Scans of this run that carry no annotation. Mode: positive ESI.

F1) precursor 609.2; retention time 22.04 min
(591.1,100)
(531.2,29)
(609.2,27)
(559.2,8)
(577.1,7)

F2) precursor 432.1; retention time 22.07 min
(372.1,100)
(400.1,27)
(432.0,16)
(396.1,13)

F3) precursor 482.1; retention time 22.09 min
(422.0,100)
(450.1,32)
(445.8,24)
(408.2,23)
(451.0,22)
(400.0,17)
(481.9,13)
(203.1,11)
(313.8,6)
(422.9,5)
(230.2,4)

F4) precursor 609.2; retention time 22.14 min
(591.1,100)
(609.1,24)
(531.2,23)
(559.1,11)
(577.1,9)

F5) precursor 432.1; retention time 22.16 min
(372.1,100)
(400.0,34)
(396.1,19)
(432.0,9)
(371.4,4)

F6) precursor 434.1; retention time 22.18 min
(374.1,100)
(402.1,34)
(434.3,18)
(398.1,14)
(336.2,6)
(396.2,5)

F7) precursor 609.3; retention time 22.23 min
(591.1,100)
(609.1,40)
(531.2,21)
(559.1,9)
(577.1,6)

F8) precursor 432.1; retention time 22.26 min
(372.1,100)
(400.0,34)
(396.2,21)
(432.0,15)
(363.8,5)
(302.1,5)
(390.2,4)

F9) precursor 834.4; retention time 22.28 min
(834.1,100)
(330.9,60)
(606.0,58)
(581.1,45)
(816.0,43)
(562.1,37)
(630.5,34)
(591.1,29)
(789.5,27)
(653.1,25)
(475.4,23)
(681.2,23)
(566.0,22)
(719.3,22)
(756.1,22)
(680.2,21)
(734.0,21)
(557.8,20)
(770.1,17)
(729.7,16)
(626.2,15)
(805.3,13)

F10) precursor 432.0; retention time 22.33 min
(372.2,100)
(400.1,30)
(432.1,21)

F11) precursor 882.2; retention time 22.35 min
(571.0,100)
(864.2,92)
(523.9,33)
(443.8,31)
(506.1,31)
(439.1,29)
(651.9,12)
(358.8,12)
(703.3,12)
(865.4,11)
(718.8,8)
(391.2,7)
(536.9,7)
(622.3,6)
(327.8,6)
(854.2,5)
(532.4,5)
(613.3,5)
(513.0,5)

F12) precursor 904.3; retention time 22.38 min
(904.3,100)
(708.1,76)
(593.0,75)
(594.2,36)
(709.1,24)
(537.0,6)

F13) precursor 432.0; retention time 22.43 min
(372.2,100)
(400.1,31)
(432.1,23)
(396.1,15)

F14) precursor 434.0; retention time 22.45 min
(374.2,100)
(402.1,37)
(373.2,23)
(396.1,15)
(434.1,14)
(401.2,12)
(372.2,6)
(397.0,4)

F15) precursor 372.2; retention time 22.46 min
(372.2,100)
(336.3,15)
(337.2,2)

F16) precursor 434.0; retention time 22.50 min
(374.1,100)
(402.1,36)
(396.1,25)
(373.2,21)
(434.0,10)
(401.1,8)
(372.3,4)

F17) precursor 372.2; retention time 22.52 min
(372.2,100)
(336.2,29)
(337.3,4)

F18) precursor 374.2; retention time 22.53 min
(374.2,100)
(336.3,35)
(337.3,14)
(338.3,3)
(372.5,2)

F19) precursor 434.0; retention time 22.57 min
(374.1,100)
(402.1,36)
(396.1,28)
(373.3,16)
(401.1,10)
(434.1,10)
(397.1,8)

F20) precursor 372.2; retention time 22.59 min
(372.2,100)
(336.2,78)
(337.2,6)

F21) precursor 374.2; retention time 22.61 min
(374.2,100)
(336.3,86)
(337.3,26)
(338.2,7)

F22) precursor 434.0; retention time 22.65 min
(374.1,100)
(402.1,34)
(396.1,34)
(373.2,19)
(397.1,11)
(401.1,7)
(336.3,6)
(434.1,6)

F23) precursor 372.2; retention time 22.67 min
(336.2,100)
(372.2,80)
(337.2,13)

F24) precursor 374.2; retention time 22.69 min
(336.2,100)
(374.1,75)
(337.2,34)
(338.2,8)

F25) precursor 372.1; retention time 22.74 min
(336.2,100)
(372.2,90)
(337.2,16)

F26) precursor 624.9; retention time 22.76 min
(607.1,100)
(538.2,94)
(581.1,67)
(565.1,40)
(521.1,20)
(537.5,16)
(579.1,9)
(420.8,7)
(610.0,7)
(592.7,7)
(605.8,6)
(370.1,6)
(566.1,5)
(387.9,5)
(493.2,5)
(556.6,4)
(418.5,4)
(503.2,4)

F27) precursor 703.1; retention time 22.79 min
(644.0,100)
(671.0,38)
(585.0,21)
(675.1,6)
(430.4,5)

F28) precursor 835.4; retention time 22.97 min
(592.9,100)
(427.4,72)
(698.7,67)
(835.4,62)
(503.9,60)
(616.8,57)
(699.5,54)
(774.0,45)
(626.1,36)
(817.0,31)
(580.7,21)
(570.9,20)
(680.3,19)
(730.9,18)
(630.7,18)
(806.2,16)
(691.0,13)
(557.6,12)
(563.2,8)

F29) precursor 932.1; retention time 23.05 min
(549.9,100)
(662.9,56)
(358.8,10)
(269.8,8)
(722.0,6)
(454.2,4)

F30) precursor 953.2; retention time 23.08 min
(935.1,100)
(571.0,70)
(684.0,28)
(595.1,27)
(397.2,22)
(443.9,17)
(577.2,14)
(510.1,11)
(800.4,7)
(359.0,5)
(816.2,4)
(517.2,4)
(462.1,4)
(330.7,4)

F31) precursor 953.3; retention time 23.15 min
(935.2,100)
(571.0,36)
(443.8,22)
(397.0,21)
(577.2,14)
(510.0,14)
(684.1,12)
(358.8,11)
(595.0,11)
(610.1,9)
(800.1,9)
(269.8,5)

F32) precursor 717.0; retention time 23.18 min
(671.0,100)
(689.0,21)
(670.0,17)
(630.0,11)
(628.9,9)
(650.8,6)
(668.1,5)
(669.2,4)

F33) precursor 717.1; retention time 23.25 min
(671.1,100)
(689.0,19)
(670.0,11)
(630.1,9)
(629.0,7)
(651.2,5)
(643.1,4)

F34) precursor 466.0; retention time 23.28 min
(406.1,100)
(434.1,41)
(466.0,15)

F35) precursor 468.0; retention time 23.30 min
(408.1,100)
(436.1,27)
(407.2,12)

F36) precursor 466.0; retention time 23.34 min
(406.1,100)
(434.1,35)
(466.0,13)

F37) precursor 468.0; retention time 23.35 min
(408.1,100)
(436.1,31)
(407.2,11)
(468.0,4)

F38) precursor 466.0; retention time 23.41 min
(406.1,100)
(434.1,32)
(466.0,12)

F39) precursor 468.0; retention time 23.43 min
(408.1,100)
(436.1,31)
(407.2,13)
(435.1,5)

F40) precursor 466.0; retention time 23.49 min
(406.1,100)
(434.1,36)
(466.0,18)

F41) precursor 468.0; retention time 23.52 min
(408.1,100)
(436.1,27)
(407.2,16)
(435.1,6)
(468.0,4)

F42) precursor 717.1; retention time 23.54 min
(658.0,100)
(671.1,36)
(585.1,22)
(629.0,15)
(689.0,12)
(688.0,10)
(557.1,6)
(685.1,5)
(717.1,5)

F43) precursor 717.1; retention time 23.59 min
(658.1,100)
(671.1,46)
(585.2,29)
(629.0,22)
(689.0,15)
(688.0,10)
(557.1,7)
(717.0,7)
(685.1,6)
(645.1,4)

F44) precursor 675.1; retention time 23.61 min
(654.8,100)
(655.5,30)
(675.1,13)
(615.2,8)
(647.2,6)
(632.1,5)
(652.6,5)
(656.3,4)

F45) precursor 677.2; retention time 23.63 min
(657.1,100)
(655.4,13)
(656.2,12)
(677.1,11)
(658.4,6)
(617.1,4)
(633.7,4)

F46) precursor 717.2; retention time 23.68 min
(658.1,100)
(671.1,74)
(644.0,62)
(689.1,43)
(685.1,41)
(628.9,30)
(585.2,25)
(657.2,22)
(688.0,22)
(717.0,20)
(698.8,19)
(599.9,16)
(616.3,13)
(658.8,12)
(670.4,10)
(637.1,10)
(556.8,8)
(699.5,7)
(645.2,7)
(674.3,7)
(639.2,6)
(672.8,6)

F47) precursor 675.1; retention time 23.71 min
(655.3,100)
(675.2,57)
(654.7,45)
(656.4,31)
(653.7,27)
(665.3,20)
(452.9,18)
(650.4,17)
(657.1,17)
(664.0,15)
(647.1,13)
(603.1,12)
(538.3,10)
(494.6,9)
(608.9,9)
(614.0,8)
(619.5,7)
(651.6,6)
(480.5,6)
(631.7,5)
(643.1,5)
(606.3,5)

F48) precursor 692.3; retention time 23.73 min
(631.8,100)
(664.1,91)
(665.1,69)
(633.1,66)
(605.1,58)
(692.2,41)
(632.4,39)
(604.2,31)
(643.6,27)
(625.3,26)
(674.1,19)
(572.8,19)
(673.4,14)
(676.9,12)
(523.6,12)
(660.8,12)
(623.9,10)
(362.4,7)
(634.8,7)
(420.6,7)
(606.0,6)
(351.4,6)

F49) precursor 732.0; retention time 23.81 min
(685.8,100)
(713.2,100)
(714.5,76)
(477.1,68)
(699.4,65)
(640.5,50)
(459.6,42)
(667.8,38)
(663.5,37)
(630.9,37)
(671.8,35)
(559.2,25)
(617.4,22)
(661.1,17)
(658.0,7)
(612.0,4)

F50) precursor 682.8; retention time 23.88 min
(633.0,100)
(601.1,12)
(651.1,10)
(596.0,8)
(546.6,8)
(665.0,8)
(647.0,7)
(478.5,6)
(617.1,5)
(488.6,4)

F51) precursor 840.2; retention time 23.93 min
(571.0,100)
(822.1,79)
(443.9,75)
(482.1,45)
(703.2,24)
(396.9,22)
(724.9,17)
(499.6,17)
(687.3,15)
(804.3,14)
(483.0,14)
(568.7,13)
(709.3,9)
(642.1,9)
(636.3,9)
(610.1,8)
(384.6,8)
(780.2,7)
(431.6,6)
(610.8,6)
(771.3,5)
(840.3,5)

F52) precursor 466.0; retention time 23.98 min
(406.1,100)
(466.3,11)
(434.3,7)

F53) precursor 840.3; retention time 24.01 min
(570.8,100)
(397.0,96)
(482.1,91)
(443.7,64)
(822.1,55)
(431.7,34)
(737.0,32)
(645.4,31)
(725.0,31)
(500.4,25)
(628.1,21)
(704.3,21)
(434.1,18)
(781.3,15)
(735.3,15)
(610.2,12)
(724.2,11)
(359.0,10)
(777.4,10)
(712.3,9)
(391.5,8)
(713.5,7)

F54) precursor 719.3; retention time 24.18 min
(660.0,100)
(673.0,59)
(659.0,24)
(631.0,22)
(672.0,19)
(587.1,13)
(691.0,11)
(588.1,7)
(586.1,6)
(674.0,6)
(690.0,5)
(719.0,5)

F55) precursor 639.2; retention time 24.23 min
(621.0,100)
(538.2,66)
(565.0,31)
(595.1,30)
(561.2,13)
(611.0,12)
(638.9,12)
(537.2,8)
(521.2,6)
(565.8,5)

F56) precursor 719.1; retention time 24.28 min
(660.1,100)
(659.1,100)
(673.1,66)
(672.1,54)
(630.9,31)
(586.2,20)
(690.0,16)
(587.1,14)
(630.1,12)
(658.0,7)
(691.0,7)
(689.0,5)
(671.1,4)

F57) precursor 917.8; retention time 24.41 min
(868.1,100)
(900.2,94)
(768.2,35)
(472.2,35)
(718.3,33)
(700.3,19)
(850.1,19)
(863.2,19)
(587.6,11)
(762.1,9)
(314.0,9)
(736.2,8)
(832.1,8)
(841.3,7)
(645.4,7)
(576.4,6)
(354.4,6)
(886.4,5)
(598.7,5)
(489.6,5)
(474.1,4)
(785.6,4)

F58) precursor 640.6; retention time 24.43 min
(622.1,100)
(604.0,24)
(604.9,6)
(597.0,6)
(564.3,5)
(563.0,5)
(593.9,4)

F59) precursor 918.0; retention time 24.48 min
(868.2,100)
(900.1,70)
(886.1,35)
(762.2,34)
(850.1,20)
(768.1,15)
(718.2,13)
(917.7,10)
(831.9,7)
(785.5,6)
(512.3,5)
(403.9,4)
(899.5,4)
(761.4,4)
(449.1,4)
(470.4,4)

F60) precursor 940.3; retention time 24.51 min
(808.2,100)
(638.2,27)
(544.0,21)
(513.1,17)
(809.2,6)
(790.2,4)

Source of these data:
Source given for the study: six distinct collections of cyanobacteria
Instrument: LCQ Classic
Preparation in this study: Cyanobacterial extracts fractionated into nine fractions by polarity; LC-MS/MS on an LCQ Classic.
Project: Molecular networking as a dereplication strategy-Figure 3
